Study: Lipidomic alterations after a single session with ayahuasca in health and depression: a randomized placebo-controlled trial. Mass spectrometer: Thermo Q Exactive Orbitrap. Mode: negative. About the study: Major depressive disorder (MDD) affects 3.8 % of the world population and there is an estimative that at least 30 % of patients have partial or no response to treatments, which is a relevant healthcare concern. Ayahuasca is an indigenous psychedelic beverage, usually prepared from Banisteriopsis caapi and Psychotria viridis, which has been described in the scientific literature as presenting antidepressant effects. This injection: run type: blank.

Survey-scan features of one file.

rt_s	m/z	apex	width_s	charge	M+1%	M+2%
658	104.3033	1.6e5	6	-	-	-
659	549.3649	4.2e5	18	-	-	-
659	150.0018	3.0e5	7	-	-	-
659	158.1266	2.9e5	31	-	-	-
659	661.5257	2.7e5	15	-	-	-
659	438.9791	2.6e5	11	-	-	-
659	925.8099	4.1e5	7	1	80	-
659	791.7489	2.9e5	9	-	-	-
659	389.2182	2.8e5	8	-	-	-
660	301.0107	2.9e5	19	-	-	-
660	465.3420	2.7e5	5	-	-	-
660	227.0927	2.6e5	6	-	-	-
660	473.2395	2.3e5	6	-	-	-
661	306.0265	3.6e5	4	-	-	-
661	438.9672	3.5e5	18	-	-	-
661	845.7966	2.5e5	8	-	-	-
661	301.0780	2.5e5	5	-	-	-
661	309.2051	3.0e5	15	-	-	-
661	287.0448	2.8e5	6	-	-	-
661	285.2709	2.6e5	16	-	-	-
661	341.2332	2.6e5	6	-	-	-
661	301.1293	2.6e5	8	-	-	-
661	747.5819	2.4e5	4	-	-	-
662	890.5146	2.5e5	9	-	-	-
662	224.9930	2.5e5	8	-	-	-
662	198.9756	2.2e5	4	-	-	-
663	660.5531	2.7e5	6	-	-	-
663	858.6169	2.5e5	7	-	-	-
664	417.3227	2.9e5	4	-	-	-
664	217.0886	2.4e5	21	-	-	-
664	153.0920	2.2e5	7	-	-	-
664	361.1869	2.8e5	13	-	-	-
664	485.3083	2.6e5	6	-	-	-
665	877.5302	2.9e5	11	-	-	-
665	215.1652	2.3e5	11	-	-	-
665	853.5334	2.2e5	5	-	-	-
666	915.5595	3.6e5	8	-	-	-
666	603.2515	3.6e5	11	-	-	-
666	889.5120	3.0e5	7	-	-	-
666	405.2132	2.8e5	5	-	-	-
666	211.1340	2.6e5	17	-	-	-
666	543.2301	2.5e5	4	-	-	-
666	390.9139	2.4e5	5	-	-	-
666	531.3175	2.1e5	5	-	-	-
668	345.2282	3.5e5	4	-	-	-
668	287.1136	3.4e5	6	-	-	-
668	503.2861	2.5e5	12	-	-	-
668	789.7700	2.4e5	4	-	-	-
668	433.2441	2.1e5	6	-	-	-
668	224.0233	3.0e5	10	-	-	-
668	303.1814	2.4e5	10	-	-	-
668	215.1288	2.4e5	10	-	-	-
669	982.5601	3.6e5	9	-	-	-
669	257.0519	2.9e5	42	-	-	-
669	1043.5249	2.6e5	6	-	-	-
669	829.8021	2.4e5	5	-	-	-
670	702.5961	3.8e5	13	-	-	-
670	174.9924	1.8e5	6	-	-	-
670	760.7636	4.0e5	11	-	-	-
670	517.3020	2.5e5	9	-	-	-
670	919.5689	2.4e5	8	-	-	-
670	457.2450	2.4e5	6	-	-	-
670	269.1395	2.2e5	11	-	-	-
671	141.0226	4.3e5	8	-	-	-
671	297.0080	3.6e5	59	-	-	-
671	1004.6081	3.3e5	11	-	-	-
671	660.5529	3.0e5	10	-	-	-
671	360.9766	2.8e5	6	-	-	-
671	854.5378	2.7e5	6	-	-	-
671	591.5723	2.6e5	7	-	-	-
671	125.0970	2.4e5	6	-	-	-
672	487.2910	3.3e5	6	-	-	-
672	303.1450	3.1e5	12	-	-	-
672	309.2050	2.9e5	6	-	-	-
673	925.5769	4.1e5	16	1	80	-
673	914.5585	4.0e5	19	-	-	-
673	280.9788	4.0e5	57	-	-	-
673	325.2384	2.8e5	14	-	-	-
673	287.1137	2.8e5	5	-	-	-
673	333.1921	2.4e5	13	-	-	-
673	453.3952	2.1e5	8	-	-	-
673	389.2906	1.9e5	4	-	-	-
673	881.6214	3.9e5	14	1	73	-
673	1007.5838	3.8e5	7	-	-	-
673	831.8164	2.8e5	8	-	-	-
673	1003.6072	2.8e5	9	-	-	-
673	951.5634	2.6e5	11	-	-	-
673	151.0399	2.1e5	6	-	-	-
673	102.8499	1.7e5	6	-	-	-
674	276.9587	3.4e5	103	-	-	-
674	309.1734	3.0e5	18	-	-	-
674	461.2755	2.1e5	6	-	-	-
675	853.5389	3.3e5	11	-	-	-
675	206.9944	2.8e5	6	-	-	-
675	198.9755	2.7e5	8	-	-	-
675	836.6182	2.6e5	3	-	-	-
675	231.0872	2.0e5	6	-	-	-
676	801.5514	3.7e5	13	-	-	-
676	963.5509	3.5e5	14	-	-	-
676	807.6203	3.0e5	6	-	-	-
676	989.5746	2.6e5	8	-	-	-
676	873.5865	3.9e5	11	-	-	-
676	871.5920	3.4e5	10	-	-	-
676	447.2710	3.3e5	70	-	-	-
676	561.3267	2.8e5	9	-	-	-
676	718.5921	2.7e5	3	-	-	-
676	977.9217	2.7e5	14	-	-	-
676	835.6159	2.4e5	8	-	-	-
676	216.9179	2.1e5	20	-	-	-
677	447.2237	2.4e5	4	-	-	-
677	619.2996	2.3e5	4	-	-	-
678	806.6183	4.1e5	26	-	-	-
678	905.5846	3.9e5	11	-	-	-
678	800.5560	3.7e5	15	-	-	-
678	962.5540	3.7e5	16	-	-	-
678	516.9352	3.0e5	4	-	-	-
678	433.2441	2.9e5	4	-	-	-
678	125.9947	2.4e5	4	-	-	-
678	465.2731	2.1e5	6	-	-	-
678	217.0880	1.9e5	14	-	-	-
678	842.5924	3.6e5	18	-	-	-
678	226.1449	3.0e5	11	-	-	-
678	261.1344	2.5e5	11	-	-	-
678	355.0107	2.1e5	4	-	-	-
679	479.4832	3.6e5	21	-	-	-
679	1075.5920	3.3e5	9	-	-	-
679	313.1748	2.8e5	31	-	-	-
679	150.0019	1.8e5	7	-	-	-
680	756.5686	3.6e5	13	-	-	-
680	401.1814	2.5e5	13	-	-	-
680	140.9722	1.8e5	4	-	-	-
680	141.0111	3.8e5	43	-	-	-
680	351.2518	2.9e5	11	-	-	-
680	492.9619	2.6e5	4	-	-	-
681	336.9097	2.2e5	6	-	-	-
682	306.0266	3.7e5	16	-	-	-
682	519.1491	2.5e5	9	-	-	-
682	187.1339	2.4e5	11	-	-	-
683	362.9818	3.7e5	108	-	-	-
683	377.2182	2.5e5	21	-	-	-
683	203.0297	2.1e5	5	-	-	-
683	377.9666	2.0e5	6	-	-	-
683	361.0422	2.0e5	7	-	-	-
683	411.1788	1.8e5	7	-	-	-
683	476.9833	3.0e5	18	-	-	-
683	341.2229	2.5e5	8	-	-	-
683	807.6217	2.4e5	8	-	-	-
683	443.2284	2.3e5	26	-	-	-
683	144.1109	2.2e5	8	-	-	-
684	141.0225	3.8e5	7	-	-	-
684	410.1626	2.3e5	11	-	-	-
684	173.0042	2.2e5	6	-	-	-
684	202.9968	2.0e5	9	-	-	-
685	394.9765	3.2e5	11	-	-	-
685	297.1345	2.5e5	11	-	-	-
685	521.5300	3.6e5	16	-	-	-
685	549.5249	3.1e5	93	-	-	-
685	509.3533	2.6e5	16	-	-	-
686	885.9006	3.2e5	7	1	59	-
686	341.1604	2.1e5	7	-	-	-
686	281.0368	2.0e5	5	-	-	-
686	203.0927	2.0e5	6	-	-	-
686	160.9738	1.9e5	5	-	-	-
687	467.2051	2.2e5	14	-	-	-
688	403.2700	3.2e5	16	-	-	-
688	211.0976	2.7e5	31	-	-	-
688	416.9759	2.4e5	9	-	-	-
688	184.0978	1.9e5	9	-	-	-
688	457.9991	2.8e5	14	-	-	-
688	465.9864	2.6e5	35	-	-	-
688	365.2361	2.5e5	11	-	-	-
688	485.3093	2.5e5	22	-	-	-
688	351.1215	2.1e5	6	-	-	-
689	483.1733	2.7e5	23	-	-	-
689	355.2853	2.0e5	5	-	-	-
690	561.3267	4.1e5	71	-	-	-
690	224.0233	1.8e5	5	-	-	-
690	501.2705	2.3e5	13	-	-	-
690	494.2240	2.2e5	4	-	-	-
690	441.0179	1.7e5	6	-	-	-
691	133.9917	2.4e5	9	-	-	-
691	379.1975	2.2e5	9	-	-	-
691	494.3414	2.0e5	6	-	-	-
692	549.5613	3.3e5	13	-	-	-
692	297.0079	2.3e5	8	-	-	-
692	231.0874	2.1e5	11	-	-	-
692	195.1027	1.8e5	9	-	-	-
693	523.2558	3.2e5	31	-	-	-
693	627.0182	2.8e5	24	-	-	-
693	431.1919	2.6e5	8	-	-	-
693	253.1070	2.4e5	6	-	-	-
693	427.2340	2.2e5	8	-	-	-
693	194.9886	2.1e5	16	-	-	-
693	451.4518	1.5e5	5	-	-	-
693	410.1624	2.7e5	8	-	-	-
693	257.0519	2.7e5	19	-	-	-
693	419.2396	2.3e5	8	-	-	-
693	231.1237	2.0e5	4	-	-	-
693	591.3184	2.0e5	6	-	-	-
693	141.0532	1.8e5	13	-	-	-
694	847.6523	3.8e5	17	1	82	-
694	670.5737	3.3e5	34	-	-	-
694	470.2797	3.0e5	33	-	-	-
694	287.0447	2.6e5	36	-	-	-
694	108.9964	2.4e5	6	-	-	-
694	141.0123	2.2e5	15	-	-	-
694	341.1369	2.1e5	17	-	-	-
694	355.2124	2.0e5	7	-	-	-
695	443.0453	1.8e5	7	-	-	-
695	489.1907	3.1e5	23	-	-	-
695	113.9262	2.9e5	12	-	-	-
695	238.9895	2.5e5	14	-	-	-
695	127.0400	2.5e5	27	-	-	-
695	213.0769	2.3e5	4	-	-	-
695	491.2485	2.1e5	10	-	-	-
695	593.2767	1.9e5	11	-	-	-
695	170.9111	1.9e5	9	-	-	-
695	371.2439	1.8e5	6	-	-	-
696	173.0041	3.1e5	23	-	-	-
696	563.5767	2.5e5	12	-	-	-
696	329.1969	2.5e5	22	-	-	-
697	432.9504	2.5e5	19	-	-	-
697	406.2882	2.5e5	11	-	-	-
697	282.2521	2.5e5	10	-	-	-
697	409.3320	2.4e5	15	-	-	-
697	315.2539	2.3e5	18	-	-	-
697	353.3059	2.3e5	10	-	-	-
697	267.1236	2.1e5	16	-	-	-
697	375.1789	1.9e5	8	-	-	-
697	140.9722	1.7e5	14	-	-	-
698	217.0135	3.3e5	4	-	-	-
698	577.5921	2.9e5	14	-	-	-
698	365.2362	2.5e5	6	-	-	-
698	151.0763	2.1e5	9	-	-	-
698	285.1708	4.0e5	67	-	-	-
698	301.0103	2.5e5	9	-	-	-
698	110.9757	2.3e5	5	-	-	-
698	117.9191	2.1e5	8	-	-	-
699	1089.8267	3.0e5	3	-	-	-
699	469.1574	2.8e5	8	-	-	-
700	141.0225	3.4e5	8	-	-	-
700	203.9999	2.5e5	11	-	-	-
700	311.1497	2.5e5	6	-	-	-
700	591.6078	2.4e5	9	-	-	-
700	407.2829	2.3e5	8	-	-	-
700	167.0713	2.2e5	5	-	-	-
701	327.1448	3.8e5	106	-	-	-
701	787.8268	3.4e5	5	1	50	-
701	283.2280	2.8e5	24	-	-	-
701	213.0766	2.6e5	4	-	-	-
701	495.2242	2.3e5	6	-	-	-
701	397.2237	2.3e5	11	-	-	-
701	450.1980	2.3e5	6	-	-	-
701	243.1963	2.1e5	4	-	-	-
702	357.2282	3.7e5	74	-	-	-
702	125.0431	3.0e5	21	-	-	-
702	509.3529	2.9e5	7	-	-	-
702	382.3408	2.4e5	6	-	-	-
703	381.3736	4.1e5	74	-	-	-
703	801.8421	3.5e5	10	-	-	-
703	355.1761	3.3e5	75	-	-	-
703	371.2800	2.6e5	21	-	-	-
703	377.9666	2.5e5	16	-	-	-
703	297.2071	2.4e5	24	-	-	-
703	422.2054	2.2e5	11	-	-	-
703	396.1463	2.2e5	4	-	-	-
703	1164.8971	2.1e5	4	-	-	-
703	306.0264	2.1e5	14	-	-	-
703	289.1657	3.8e5	62	-	-	-
703	475.1746	3.0e5	34	-	-	-
704	118.9182	2.5e5	6	-	-	-
704	150.0017	2.5e5	9	-	-	-
704	321.1111	2.3e5	9	-	-	-
704	410.1630	2.3e5	9	-	-	-
704	399.2749	1.9e5	13	-	-	-
705	127.0764	4.0e5	53	-	-	-
705	375.2386	3.5e5	71	-	-	-
705	297.1346	3.2e5	21	-	-	-
705	227.0536	2.4e5	14	-	-	-
705	294.1793	4.2e5	82	-	-	-
705	419.2649	4.0e5	63	-	-	-
705	424.3874	2.5e5	11	-	-	-
705	313.2749	2.4e5	18	-	-	-
706	257.2395	3.4e5	5	-	-	-
706	531.3168	3.2e5	46	-	-	-
706	139.0764	3.1e5	40	-	-	-
706	467.3738	2.9e5	11	-	-	-
706	355.2125	2.6e5	10	-	-	-
706	343.1399	2.5e5	22	-	-	-
706	427.2338	2.3e5	6	-	-	-
706	457.9989	2.3e5	13	-	-	-
706	494.2243	2.2e5	9	-	-	-
706	425.1945	1.6e5	6	-	-	-
707	357.1558	3.2e5	52	-	-	-
707	353.1990	3.0e5	9	-	-	-
707	319.1397	2.8e5	89	-	-	-
707	253.1071	2.7e5	42	-	-	-
707	461.3119	2.5e5	9	-	-	-
707	387.2754	2.4e5	7	-	-	-
707	317.1240	2.4e5	4	-	-	-
707	343.2489	2.4e5	3	-	-	-
707	394.2705	2.3e5	11	-	-	-
707	843.8895	2.2e5	5	-	-	-
707	440.9649	1.9e5	7	-	-	-
708	165.0668	2.6e5	19	-	-	-
708	169.0505	2.0e5	6	-	-	-
708	172.1424	3.8e5	108	-	-	-
708	257.2123	3.7e5	91	-	-	-
708	173.0818	3.4e5	74	-	-	-
708	379.1974	3.2e5	70	-	-	-
708	353.3059	2.8e5	12	-	-	-
708	111.0452	2.4e5	6	-	-	-
708	391.2335	2.3e5	8	-	-	-
708	380.1575	2.3e5	6	-	-	-
708	425.3635	2.1e5	24	-	-	-
708	214.1086	1.9e5	10	-	-	-
709	178.1237	3.6e5	64	-	-	-
709	125.9947	2.9e5	28	-	-	-
709	396.1462	2.6e5	14	-	-	-
709	135.0451	2.5e5	44	-	-	-
710	325.2007	3.4e5	89	-	-	-
710	281.1741	3.0e5	10	-	-	-
710	401.2542	3.0e5	34	-	-	-
710	515.3221	2.6e5	28	-	-	-
710	352.2128	2.6e5	9	-	-	-
710	187.0611	2.1e5	7	-	-	-
710	117.9191	1.9e5	5	-	-	-
710	145.0869	1.7e5	4	-	-	-
710	387.2388	2.9e5	16	-	-	-
710	321.1554	2.8e5	18	-	-	-
710	125.0431	2.7e5	16	-	-	-
710	427.3063	2.1e5	8	-	-	-
710	217.0877	1.8e5	8	-	-	-
711	371.1711	4.1e5	87	-	-	-
711	377.2181	3.5e5	55	-	-	-
711	489.1914	3.3e5	11	-	-	-
711	299.2227	3.2e5	98	-	-	-
711	445.2076	3.2e5	19	-	-	-
711	178.9782	2.2e5	3	-	-	-
712	311.1268	2.7e5	13	-	-	-
712	423.4207	2.5e5	59	-	-	-
712	159.1025	2.4e5	6	-	-	-
712	351.2517	2.4e5	19	-	-	-
712	321.1111	2.0e5	9	-	-	-
713	309.2049	4.1e5	61	-	-	-
713	509.3527	4.1e5	25	-	-	-
713	301.2020	4.1e5	105	-	-	-
713	266.1513	3.8e5	96	-	-	-
713	325.1650	3.4e5	5	-	-	-
713	477.2701	3.3e5	53	-	-	-
713	523.2554	2.7e5	14	-	-	-
713	309.1112	2.6e5	15	-	-	-
713	214.1894	2.6e5	9	-	-	-
713	385.2595	2.5e5	27	-	-	-
713	229.0378	2.3e5	7	-	-	-
714	313.1294	3.9e5	63	-	-	-
714	409.3320	3.4e5	21	-	-	-
714	477.2341	3.4e5	6	-	-	-
714	217.0137	3.3e5	6	-	-	-
714	257.1759	3.2e5	80	-	-	-
714	377.1819	2.9e5	16	-	-	-
714	443.0453	2.8e5	18	-	-	-
714	137.0607	2.8e5	4	-	-	-
714	517.2645	2.5e5	5	-	-	-
714	349.1420	2.5e5	24	-	-	-
714	267.1237	2.3e5	19	-	-	-
715	399.2025	4.0e5	66	-	-	-
715	158.1266	3.9e5	95	-	-	-
715	531.2816	3.4e5	43	-	-	-
715	387.1659	3.3e5	104	-	-	-
715	389.2899	2.8e5	37	-	-	-
715	668.6022	2.6e5	43	-	-	-
715	282.2521	2.6e5	11	-	-	-
715	431.1918	2.5e5	25	-	-	-
715	467.2053	2.4e5	6	-	-	-
715	591.5714	2.3e5	10	-	-	-
715	317.0369	2.2e5	9	-	-	-
715	151.0763	2.2e5	6	-	-	-
715	353.2696	2.2e5	8	-	-	-
715	377.9665	2.2e5	6	-	-	-
715	341.2331	4.3e5	101	-	-	-
715	373.2230	3.7e5	95	-	-	-
715	153.0920	3.6e5	104	-	-	-
715	271.1552	2.8e5	56	-	-	-
715	208.0154	2.5e5	9	-	-	-
715	369.2643	2.2e5	10	-	-	-
715	221.1546	2.0e5	5	-	-	-
716	325.2383	4.2e5	60	-	-	-
716	345.1917	3.9e5	86	-	-	-
716	385.1873	3.1e5	97	-	-	-
717	197.0820	2.4e5	7	-	-	-
717	509.4210	2.4e5	13	-	-	-
717	118.9182	2.0e5	6	-	-	-
717	269.1394	3.7e5	91	-	-	-
717	621.0011	2.9e5	72	-	-	-
717	269.1027	2.4e5	8	-	-	-
717	469.1575	2.4e5	10	-	-	-
717	320.1097	2.0e5	4	-	-	-
718	327.1905	3.9e5	61	-	-	-
718	433.2440	3.4e5	79	-	-	-
